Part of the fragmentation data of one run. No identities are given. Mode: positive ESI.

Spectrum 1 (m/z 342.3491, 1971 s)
# Vs [50-100%]
324.3253 325.2736
# M [5-20%]
171.1546 229.1436 268.2780 282.2446 283.0252 296.3140 300.2488 307.1483
# W [0-5%]
227.0891

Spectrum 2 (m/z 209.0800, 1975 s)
# Vs [50-100%]
149.0438 191.0583
# S [20-50%]
166.8792
# M [5-20%]
151.1199 152.1645 163.2032 173.1634

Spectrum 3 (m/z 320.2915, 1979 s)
# Vs [50-100%]
302.1589 303.1657
# M [5-20%]
152.0335 157.0972 158.8396 176.2141 180.2300 193.1921 211.1012 226.2250 232.8613 234.9594 245.2726 247.1474 248.2327 249.2269 257.0667 261.0955 274.2425 278.9237
# W [0-5%]
220.1730 284.1152

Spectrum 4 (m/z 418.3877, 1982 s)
# Vs [50-100%]
131.0539
# S [20-50%]
113.0315 400.2625 401.2736
# M [5-20%]
127.1464 139.1152 286.2209 317.3219 333.0995 358.2541 358.9923 360.0912 362.2571 374.0629 382.8739
# W [0-5%]
132.0825 141.1610

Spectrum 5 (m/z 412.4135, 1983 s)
# Vs [50-100%]
394.3188 395.3539
# S [20-50%]
352.3151
# M [5-20%]
295.2052 301.1704 311.2242 328.1338 354.7697 356.3357 366.3857 367.3944 369.1476 370.2992 377.3338 412.4080
# W [0-5%]
208.1337 268.2661 300.3382 327.1277 353.2166 376.4279

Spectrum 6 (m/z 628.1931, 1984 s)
# Vs [50-100%]
611.4993
# S [20-50%]
415.4503 568.3646 610.5531
# M [5-20%]
303.2292 326.0744 341.3884 371.2168 372.2010 402.4603 440.3469 516.2841 526.4579 530.6170 543.5251 554.5787 561.5540 570.4309 584.3920 592.3565 597.6425 609.6813

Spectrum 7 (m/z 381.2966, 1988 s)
# Vs [50-100%]
363.3014
# S [20-50%]
321.1298
# M [5-20%]
191.2060 193.1693 323.1153 345.3115 362.4366 364.3199
# W [0-5%]
195.2263 293.2881 319.3152 338.3481

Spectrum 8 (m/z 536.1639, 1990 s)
# Vs [50-100%]
281.0505 299.0610
# S [20-50%]
149.0446 344.9757 415.0354
# M [5-20%]
167.0550 221.0839 223.0629 239.0947 341.0168 359.0277
# W [0-5%]
417.8560 476.8700

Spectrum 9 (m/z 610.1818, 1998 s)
# Vs [50-100%]
285.0089 355.0693
# S [20-50%]
149.0446 221.0838 239.0945 281.0504 299.0609 400.9834
# M [5-20%]
167.0550 225.0423 344.9757 415.0360 418.9939
# W [0-5%]
268.9780

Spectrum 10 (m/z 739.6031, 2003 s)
# Vs [50-100%]
641.6300 721.4739
# S [20-50%]
441.1285 619.7823 654.3481 665.7181 679.3202 680.7366 696.9060 703.2798 722.7391
# M [5-20%]
381.1288 452.4584 469.1943 524.3638 551.5014 594.3007 601.6108 652.5479 681.6746 686.5702 689.4617

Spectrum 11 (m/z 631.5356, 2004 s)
# Vs [50-100%]
519.4731
# S [20-50%]
476.4597
# M [5-20%]
364.3172

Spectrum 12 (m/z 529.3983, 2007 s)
# Vs [50-100%]
511.4099
# S [20-50%]
444.2179 469.1866 485.5209 487.3146 512.4358
# M [5-20%]
217.0543 271.0435 315.2155 349.3495 398.4136 403.3402 441.2414 445.1961 449.0005 455.2727 466.0138 470.1248 471.3656 473.3594 493.5370 520.9760

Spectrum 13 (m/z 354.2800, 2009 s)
# Vs [50-100%]
103.0709 175.1116
# S [20-50%]
337.2559
# M [5-20%]
336.3618

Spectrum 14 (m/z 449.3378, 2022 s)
# Vs [50-100%]
431.4278
# S [20-50%]
393.3181
# M [5-20%]
123.0465 305.3760 337.3916 374.4369 377.3148 391.3824 403.4424 404.4910 413.4009 432.3326 433.2273
# W [0-5%]
321.2921 327.3283 375.3877 387.6805 414.2816 421.4688

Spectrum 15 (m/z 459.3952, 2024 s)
# Vs [50-100%]
403.3531 441.3222
# S [20-50%]
400.1877 442.3733
# M [5-20%]
271.2716 309.3028 319.3229 339.1745 357.2141 360.1396 371.2829 374.3160 399.1137 401.3199 402.4819 423.4454 450.7786
# W [0-5%]
295.7013 337.4177 363.3372 397.1821 416.1973

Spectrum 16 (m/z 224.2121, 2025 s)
# Vs [50-100%]
124.0832 138.0989 152.1175
# S [20-50%]
110.0939 167.1823
# M [5-20%]
112.1313 113.1436 125.1121 141.1761 164.0997 178.0648 182.1312 206.1177 207.0760
# W [0-5%]
195.1700

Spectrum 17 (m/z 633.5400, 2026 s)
# Vs [50-100%]
520.5220 521.5087
# S [20-50%]
478.5302 615.5477
# M [5-20%]
365.3142 366.3954 477.5066 503.4966 573.3666 577.8007 616.4095
# W [0-5%]
427.7410 519.5210 549.1264 571.2675 598.3249

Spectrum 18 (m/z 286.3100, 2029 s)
# Vs [50-100%]
269.2906
# S [20-50%]
226.2367
# M [5-20%]
177.1516 186.0456 214.9088 227.1149 229.2279 244.2422 251.2173 258.3076
# W [0-5%]
111.0851 156.0483 180.1630 222.9643 225.1980

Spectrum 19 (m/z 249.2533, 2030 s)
# Vs [50-100%]
132.1275
# S [20-50%]
118.1331
# M [5-20%]
231.1621 232.1346

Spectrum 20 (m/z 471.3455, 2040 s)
# Vs [50-100%]
345.2452
# M [5-20%]
251.1536 331.2530 453.3492
# W [0-5%]
233.2278

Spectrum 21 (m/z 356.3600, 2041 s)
# Vs [50-100%]
338.4166
# S [20-50%]
339.3503
# M [5-20%]
103.0609 268.2462 295.3234 296.2696 297.1920 312.1690 340.1612
# W [0-5%]
175.1704 300.3093

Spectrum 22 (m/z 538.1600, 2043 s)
# Vs [50-100%]
149.0445 299.0609 301.0579 417.0331 419.8512 478.8642
# S [20-50%]
151.0409 167.0550 281.0501 283.0474 300.0615 322.9138 346.9731 361.0263
# M [5-20%]
221.0841 223.0653 282.0511 304.9024 344.9761 360.8384 416.0363 453.8597

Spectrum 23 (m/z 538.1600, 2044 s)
# Vs [50-100%]
521.1674
# S [20-50%]
505.1753
# M [5-20%]
283.1048 519.6707
# W [0-5%]
281.2024

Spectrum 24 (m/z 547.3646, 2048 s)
# Vs [50-100%]
529.3383 530.4135
# S [20-50%]
489.3960
# M [5-20%]
219.1532 284.9307 309.2722 377.3692 391.3823 417.2494 431.2131 453.1306 462.3646 471.8701 473.4213 487.4940 488.2859 491.4078 501.0642 511.0247 511.9430 516.4663 538.4987

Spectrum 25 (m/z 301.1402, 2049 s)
# Vs [50-100%]
240.2581 283.2685 284.2717
# S [20-50%]
203.0845 209.0907 227.0760 243.2703 245.1353
# M [5-20%]
155.0689 159.1802 162.1491 165.0158 174.9758 176.1740 179.1192 218.1851 226.2452 231.2145 241.1603 253.1364 255.1929 273.2818

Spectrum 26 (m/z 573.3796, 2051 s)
# Vs [50-100%]
555.4034
# S [20-50%]
357.2473 457.3562 488.0881 513.2623 515.3527 554.6179 556.4928 564.3400
# M [5-20%]
219.1208 383.3666 415.3259 435.2029 497.4971 501.5079 505.8602 517.5662 529.1132 537.2353 538.3221 544.6290 565.0041

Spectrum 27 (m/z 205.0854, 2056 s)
# Vs [50-100%]
149.0888 163.0662 187.1994 188.1352
# S [20-50%]
163.9898
# M [5-20%]
104.1221 105.1404 145.0533 147.0483 148.1006 161.1048 170.1628 177.1735 188.7823 190.1706
# W [0-5%]
125.1545

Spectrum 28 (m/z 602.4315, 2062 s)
# Vs [50-100%]
515.4281 585.4769
# S [20-50%]
542.3527 584.3700
# M [5-20%]
254.1094 318.0110 396.3163 416.4500 463.3010 514.7859 516.9852 526.4827 529.4410 539.4272 543.1326 544.4807 555.3689 559.4658 560.8751 566.2823 566.9025 593.5422

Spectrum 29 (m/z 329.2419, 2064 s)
# Vs [50-100%]
253.0026 311.2742
# S [20-50%]
183.1893 251.0465 255.2058 269.2923 283.2419 298.3613 299.3431
# M [5-20%]
136.9937 195.1076 197.1546 209.1125 211.1623 244.1465 245.1289 273.2299 287.2094 293.2854 297.3261 300.1870 312.2565

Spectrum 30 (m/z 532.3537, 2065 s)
# Vs [50-100%]
447.2953 476.4115 514.3692 515.3295
# S [20-50%]
472.4713 474.3885 475.5353 497.3325
# M [5-20%]
336.2709 344.2728 392.2320 415.3550 420.3207 456.4954 470.8355 473.3118 484.2996 488.3100 490.3338 491.2547 496.1491 500.3879

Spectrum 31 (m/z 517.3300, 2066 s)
# Vs [50-100%]
404.2061 405.2088
# S [20-50%]
348.1434 349.1460
# M [5-20%]
292.0812 347.1400 403.2024 461.2717
# W [0-5%]
460.2691

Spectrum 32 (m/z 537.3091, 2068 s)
# Vs [50-100%]
520.2182
# S [20-50%]
504.1564
# M [5-20%]
281.0658 282.0245 519.5954
# W [0-5%]
477.6532 478.8095 518.5980

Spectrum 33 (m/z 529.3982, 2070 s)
# Vs [50-100%]
417.2181 473.2808
# S [20-50%]
267.1140
# M [5-20%]
211.0515 361.1556

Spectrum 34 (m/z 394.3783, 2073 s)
# Vs [50-100%]
376.3554 377.4195
# M [5-20%]
155.0440 264.0850 282.2492 334.4144 335.3593 336.3404 337.3070 358.3085 359.2859
# W [0-5%]
255.9855 279.2146 281.2186 331.3157 353.2086

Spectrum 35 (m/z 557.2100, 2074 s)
# Vs [50-100%]
539.4362 540.2892
# M [5-20%]
183.2382 340.1397 371.1774 472.0459 497.4739 499.4254 501.2928 521.4401 538.3036
# W [0-5%]
427.2961

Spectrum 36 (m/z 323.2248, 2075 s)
# Vs [50-100%]
305.2284
# M [5-20%]
83.0584 209.2491 239.1840 249.3058 263.2715 267.2783 279.2853 287.3189 306.2345
# W [0-5%]
153.1715 189.2169 281.2227

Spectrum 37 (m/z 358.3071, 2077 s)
# Vs [50-100%]
340.3227
# S [20-50%]
296.3703 341.3125
# M [5-20%]
284.1998 295.2544 298.1174 323.2100
# W [0-5%]
246.0893 299.1743 322.0528 328.7004

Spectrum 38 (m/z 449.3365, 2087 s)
# Vs [50-100%]
431.3715
# S [20-50%]
432.2285
# M [5-20%]
349.2506 389.1625 391.2826 393.3062 403.4464 413.3627 414.1117 433.2452
# W [0-5%]
123.1185 291.3210 319.2223 323.2829 327.2679 387.4785 390.0077 404.3211 408.2491 440.9887

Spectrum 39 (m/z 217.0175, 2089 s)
# Vs [50-100%]
157.0985 199.2292
# S [20-50%]
158.0520 176.0399
# M [5-20%]
173.1501 175.1026 200.0223

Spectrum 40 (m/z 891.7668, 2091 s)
# Vs [50-100%]
607.3798 804.6733 806.9241 833.7178 873.6874
# S [20-50%]
706.8019 831.5972 832.4965 849.2607 874.5969
# M [5-20%]
355.3024 401.3090 608.4083 721.8080 730.7770 745.6774 771.4642 806.0204 807.6534 834.9187 847.4836 860.7167

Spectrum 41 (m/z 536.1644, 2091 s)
# Vs [50-100%]
149.0445 281.0504 299.0610
# S [20-50%]
167.0550 344.9756
# M [5-20%]
221.0840 223.0630 225.0422 239.0941 341.0175 359.0275 415.0349 417.8559

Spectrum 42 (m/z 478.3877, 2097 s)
# Vs [50-100%]
460.3643 461.3815
# S [20-50%]
418.3581 459.5504 478.3877
# M [5-20%]
321.3540 358.1614 360.2048 376.2982 390.3065 391.4086 393.1217 415.3084 419.3736 420.4560 421.4911 434.3135 436.2941 441.6571 443.3695 446.1760 469.4993

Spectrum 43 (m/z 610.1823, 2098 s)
# Vs [50-100%]
355.0694
# S [20-50%]
221.0840 285.0089 299.0610
# M [5-20%]
149.0446 167.0553 239.0945 281.0505 400.9837 415.0355 418.9944
# W [0-5%]
344.9757

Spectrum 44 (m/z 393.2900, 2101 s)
# Vs [50-100%]
149.0098 150.0198 280.1921 281.2014
# S [20-50%]
113.1150 114.1008 151.0124 279.1685 375.2944
# M [5-20%]
155.0251 167.0777 168.0929 169.0765 261.1665 262.2253 263.1579 333.2078 357.4290 376.2480
# W [0-5%]
123.1255 384.6646

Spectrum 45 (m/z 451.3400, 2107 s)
# Vs [50-100%]
433.3895
# M [5-20%]
140.0883 391.3820 392.3627 393.4098 407.1637 410.2169 415.3725 434.4847
# W [0-5%]
395.4301

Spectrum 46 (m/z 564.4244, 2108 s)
# Vs [50-100%]
547.4971
# S [20-50%]
546.4558
# M [5-20%]
322.0969 370.7730 477.1115 479.2063 480.2241 504.3940 505.2345 506.3858 528.4742 545.3894
# W [0-5%]
279.9542 501.4761 507.3293 529.5154 537.6689

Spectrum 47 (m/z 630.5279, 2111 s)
# Vs [50-100%]
519.4873
# M [5-20%]
476.4984 477.4789 518.4858
# W [0-5%]
364.3256 520.1432 613.5010

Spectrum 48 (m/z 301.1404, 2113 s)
# Vs [50-100%]
283.2500 284.2910
# S [20-50%]
240.2696 241.1704 245.0553 255.2865 282.3280
# M [5-20%]
81.1002 151.0747 171.0304 178.0804 185.0581 186.2045 213.2357 224.0649 243.2928 244.2189 259.1235 265.0634 287.1933
# W [0-5%]
169.0688 170.1034

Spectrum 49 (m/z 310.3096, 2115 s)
# Vs [50-100%]
198.2270 226.2471 254.2992 293.3283
# S [20-50%]
170.1692 184.2136 250.2429 292.2913
# M [5-20%]
109.1099 109.9583 156.1785 185.0673 196.2370 213.1665 241.0847 252.1886 253.2915 264.2227 268.3289 278.3098
# W [0-5%]
255.0386 257.3192

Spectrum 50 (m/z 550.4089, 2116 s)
# Vs [50-100%]
532.5548 533.5298 541.8679
# S [20-50%]
221.2477 268.2255 490.5165 491.7265 508.5909 515.4677 531.6983
# M [5-20%]
311.3651 432.8618 448.0008 452.0946 465.2433 480.4568 488.5536 497.5254 505.9698 506.7410 507.7375 514.7780

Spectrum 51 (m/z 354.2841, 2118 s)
# Vs [50-100%]
103.0446 175.0542
# S [20-50%]
337.2455
# M [5-20%]
326.3185 336.3228
# W [0-5%]
88.0527

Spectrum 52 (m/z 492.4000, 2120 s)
# Vs [50-100%]
474.5205 475.3696
# S [20-50%]
433.4640 483.8173
# M [5-20%]
306.8213 353.4254 362.4318 371.2136 374.8110 380.2467 393.3625 404.2484 407.2377 432.3848 434.5013 435.4264 447.3284 448.4483 456.3674 457.4779 459.5534 473.8533

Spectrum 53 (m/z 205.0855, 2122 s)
# Vs [50-100%]
149.1065
# S [20-50%]
145.0562 164.0701
# M [5-20%]
123.1501 146.9831 161.1411 163.0884 188.1982
# W [0-5%]
159.1715

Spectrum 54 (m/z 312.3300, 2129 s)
# Vs [50-100%]
294.3567
# S [20-50%]
295.1768
# M [5-20%]
109.1239 172.1869 198.2205 217.0560 227.2348 237.2109 239.2857 242.2628 251.2505 263.2650 267.1277 270.1923 276.2968
# W [0-5%]
124.1615 165.1799 241.2993 268.2694

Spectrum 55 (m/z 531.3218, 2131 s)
# Vs [50-100%]
292.2014 419.1975
# S [20-50%]
363.1663 475.2596 512.4194
# M [5-20%]
209.1279 213.0309 293.2053 307.1083 447.3556 456.3572 513.4218

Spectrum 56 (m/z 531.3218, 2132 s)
# Vs [50-100%]
475.3056
# M [5-20%]
419.1988 513.5139
# W [0-5%]
512.4979

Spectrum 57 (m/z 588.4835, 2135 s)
# Vs [50-100%]
570.4628 571.5164
# S [20-50%]
503.2871 528.7032 530.6224 553.4075
# M [5-20%]
244.8919 383.4422 449.4820 459.4106 470.2527 477.5685 483.3884 485.0316 506.8514 525.3868 527.6358 529.9184 544.4439 545.4179 546.0333 552.2823

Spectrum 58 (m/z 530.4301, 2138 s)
# Vs [50-100%]
512.4547
# S [20-50%]
292.1815 513.5192
# M [5-20%]
293.2697 447.4350 472.4367 494.8546 521.6964
# W [0-5%]
469.8582

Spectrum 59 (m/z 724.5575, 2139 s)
# Vs [50-100%]
630.5291
# S [20-50%]
195.0354
# M [5-20%]
106.8838 106.9103 119.1047 132.8227 164.0096 176.9576 181.0277 227.2014 276.1814 310.1946 341.2697 445.0471 491.9767 518.4062 530.4286

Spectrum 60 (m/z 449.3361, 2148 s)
# Vs [50-100%]
431.3657
# S [20-50%]
389.3284
# M [5-20%]
123.1356 363.8508 375.3740 391.2170 392.1479 405.2564 407.3980 413.4270 433.2499
# W [0-5%]
137.1443 255.1977 268.3299 305.3254 307.1299 309.1346 319.1549

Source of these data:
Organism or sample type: Homo sapiens
MS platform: LTQ Orbitrap Velos
Preparation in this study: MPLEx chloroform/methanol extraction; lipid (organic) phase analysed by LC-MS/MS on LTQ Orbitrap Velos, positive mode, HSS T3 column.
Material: primary human airway epithelial cells
Extract: MPLEx chloroform/methanol, organic phase
Time: 0 h
Method: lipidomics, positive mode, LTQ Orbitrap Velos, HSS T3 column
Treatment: icMERS-CoV infection
Project: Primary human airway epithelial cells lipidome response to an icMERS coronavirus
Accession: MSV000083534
